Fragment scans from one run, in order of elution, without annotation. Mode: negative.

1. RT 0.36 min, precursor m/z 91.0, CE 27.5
59.0 4
71.0 5
89.0 4
90.9 100

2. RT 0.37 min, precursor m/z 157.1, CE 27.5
71.1 1
95.1 2
111.9 1
113.1 6
114.9 1
117.1 1
128.2 1
138.1 2
138.8 7
157.0 100

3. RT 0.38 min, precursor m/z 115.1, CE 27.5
70.9 1
86.9 1
97.1 1
115.0 100

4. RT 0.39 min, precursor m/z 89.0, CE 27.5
88.0 10
88.9 100

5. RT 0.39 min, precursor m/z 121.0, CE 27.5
77.0 4
121.0 100

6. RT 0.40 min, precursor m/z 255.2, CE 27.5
136.8 5
211.0 14
234.0 3
236.1 17
236.9 100
238.1 6
239.2 6
242.6 5
245.5 9
246.8 6
255.1 23

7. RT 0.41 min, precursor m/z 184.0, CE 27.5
57.0 8
82.9 4
89.1 36
93.1 7
97.1 5
101.1 6
120.9 12
122.1 5
122.8 6
124.3 6
124.9 6
137.0 8
139.1 100
140.1 19
141.0 7
153.2 4
154.1 7
155.0 10
165.2 59
166.0 4
167.0 8
174.5 12

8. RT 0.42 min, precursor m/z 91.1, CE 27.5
59.0 6
70.9 6
89.0 4
90.9 100

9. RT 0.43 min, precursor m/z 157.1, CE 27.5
87.1 1
111.0 1
112.9 8
114.1 1
117.0 1
127.9 1
138.9 9
157.1 100

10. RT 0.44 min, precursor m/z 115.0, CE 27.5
59.1 1
71.0 1
96.9 1
114.9 100

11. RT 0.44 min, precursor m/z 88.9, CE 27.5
87.9 3
89.0 100

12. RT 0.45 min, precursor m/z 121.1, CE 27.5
77.0 3
94.1 1
121.0 100

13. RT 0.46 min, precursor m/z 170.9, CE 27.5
69.1 1
95.1 1
101.9 1
111.0 3
112.9 3
125.3 4
126.1 5
127.2 25
143.0 1
152.2 2
153.2 7
171.1 100

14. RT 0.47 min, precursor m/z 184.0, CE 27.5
69.1 14
89.0 41
95.1 6
100.9 22
102.2 3
109.1 18
112.8 5
113.9 6
117.0 23
118.9 6
121.2 4
125.1 8
132.9 4
137.1 4
139.0 100
140.0 18
141.1 27
141.8 6
148.0 3
153.0 17
154.9 8
165.0 61
165.8 25

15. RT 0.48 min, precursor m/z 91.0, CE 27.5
58.9 7
71.0 6
88.9 2
90.9 100

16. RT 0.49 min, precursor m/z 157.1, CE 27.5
99.1 1
110.9 1
113.0 6
129.2 1
138.1 1
138.9 7
157.0 100

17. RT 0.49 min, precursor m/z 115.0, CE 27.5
71.0 2
97.0 2
115.0 100

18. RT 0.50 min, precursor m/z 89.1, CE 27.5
88.0 7
88.9 100

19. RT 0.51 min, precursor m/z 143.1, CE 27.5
96.8 2
98.9 6
110.9 1
114.0 1
124.9 7
143.1 100

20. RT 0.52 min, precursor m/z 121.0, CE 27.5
77.0 4
121.0 100

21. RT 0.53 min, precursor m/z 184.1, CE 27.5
89.1 17
100.9 17
109.1 14
110.2 4
111.0 5
113.1 8
123.9 4
125.0 10
139.1 100
139.8 5
141.0 20
152.9 4
154.2 7
154.9 5
165.1 63
165.9 17
167.0 6
174.5 7
183.9 4

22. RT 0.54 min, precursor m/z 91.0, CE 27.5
59.0 5
71.0 6
89.0 5
90.9 100

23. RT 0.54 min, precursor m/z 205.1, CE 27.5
125.0 100
126.0 3
160.1 5
161.0 12
186.9 85

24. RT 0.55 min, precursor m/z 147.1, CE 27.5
128.9 100
147.0 4

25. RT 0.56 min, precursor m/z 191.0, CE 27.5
111.0 28
129.0 7
147.0 100
172.9 21

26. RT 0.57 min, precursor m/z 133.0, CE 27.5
114.9 51
132.9 100

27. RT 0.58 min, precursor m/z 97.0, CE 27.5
79.0 1
97.0 100

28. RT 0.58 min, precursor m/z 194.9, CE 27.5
97.0 4
177.0 100

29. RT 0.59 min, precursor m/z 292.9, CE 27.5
195.0 100

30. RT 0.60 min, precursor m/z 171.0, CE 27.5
78.9 100
170.9 4

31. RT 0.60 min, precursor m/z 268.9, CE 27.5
170.9 100
251.0 3

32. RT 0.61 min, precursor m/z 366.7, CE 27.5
268.9 100

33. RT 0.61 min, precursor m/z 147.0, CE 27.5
102.0 5
128.0 100
128.9 39
147.0 14

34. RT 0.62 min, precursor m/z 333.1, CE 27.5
153.0 100
241.0 65
242.0 4

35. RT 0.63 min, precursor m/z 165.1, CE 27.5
74.9 8
128.9 39
146.9 100
165.0 8

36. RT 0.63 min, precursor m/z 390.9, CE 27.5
195.0 100
333.1 25

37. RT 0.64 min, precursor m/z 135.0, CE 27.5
74.9 16
89.0 3
90.9 4
117.0 35
134.9 100

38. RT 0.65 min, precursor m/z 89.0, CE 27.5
88.3 15
89.1 100

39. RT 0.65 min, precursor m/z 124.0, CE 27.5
124.0 100

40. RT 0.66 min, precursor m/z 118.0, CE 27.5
73.0 1
73.9 7
118.1 100

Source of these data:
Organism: Rattus norvegicus
Acquired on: Thermo Q Exactive Orbitrap
Preparation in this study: Brain hemisphere flash frozen in liquid nitrogen; reversed phase ACE Excel 2 C18-PFP column (100 x 2.1 mm, 2 um); Thermo Q Exactive Orbitrap, positive and negative modes.
Material: brain tissue
Method: negative mode, reversed phase C18-PFP
Sample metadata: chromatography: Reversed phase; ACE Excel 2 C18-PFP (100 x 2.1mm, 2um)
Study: Cocaine administration and withdrawal
